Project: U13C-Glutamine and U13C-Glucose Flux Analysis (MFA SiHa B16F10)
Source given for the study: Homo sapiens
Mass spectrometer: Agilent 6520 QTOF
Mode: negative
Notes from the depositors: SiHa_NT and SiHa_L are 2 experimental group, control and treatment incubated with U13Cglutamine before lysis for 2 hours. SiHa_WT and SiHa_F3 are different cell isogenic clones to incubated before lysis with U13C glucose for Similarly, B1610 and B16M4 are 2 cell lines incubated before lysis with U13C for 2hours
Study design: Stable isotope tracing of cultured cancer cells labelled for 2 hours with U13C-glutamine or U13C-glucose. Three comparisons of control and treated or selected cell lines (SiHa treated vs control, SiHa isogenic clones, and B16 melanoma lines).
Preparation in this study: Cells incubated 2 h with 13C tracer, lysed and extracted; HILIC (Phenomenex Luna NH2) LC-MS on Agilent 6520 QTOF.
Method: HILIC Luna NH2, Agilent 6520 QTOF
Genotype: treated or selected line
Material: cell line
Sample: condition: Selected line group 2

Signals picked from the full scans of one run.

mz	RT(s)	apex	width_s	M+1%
235.181	198	1.1e3	34	-
797.536	199	2.3e3	13	-
152.002	199	2.1e3	42	-
183.012	199	1.4e3	19	-
227.030	200	1.6e3	26	-
766.566	200	1.4e3	11	-
413.123	200	1.1e3	36	-
345.127	200	1.0e3	7	-
288.053	201	3.0e3	102	-
768.587	201	1.0e3	10	-
701.557	201	1.0e3	7	-
237.115	202	1.8e3	10	-
275.167	202	1.6e3	17	-
799.543	202	1.5e3	25	-
769.508	202	1.3e3	7	-
769.593	202	1.3e3	7	-
865.537	202	9.9e2	20	-
220.052	203	2.4e3	43	-
366.107	203	1.5e3	71	-
475.132	203	1.3e3	28	-
222.052	203	1.0e3	23	-
305.010	204	2.6e3	44	-
800.543	204	1.3e3	22	73
392.286	204	9.8e2	6	-
772.521	205	2.4e3	23	-
287.000	205	1.8e3	43	-
766.580	205	1.7e3	12	-
364.977	205	1.7e3	31	-
275.105	205	1.4e3	54	-
131.041	205	1.2e3	26	-
651.459	206	1.9e3	14	63
638.450	206	1.1e3	20	-
767.587	207	2.5e3	34	-
797.542	207	2.1e3	22	-
227.029	207	1.5e3	31	-
441.139	207	1.3e3	29	-
151.060	207	1.2e3	77	-
694.468	207	1.1e3	9	71
728.521	208	1.9e3	33	-
771.524	209	3.0e3	30	-
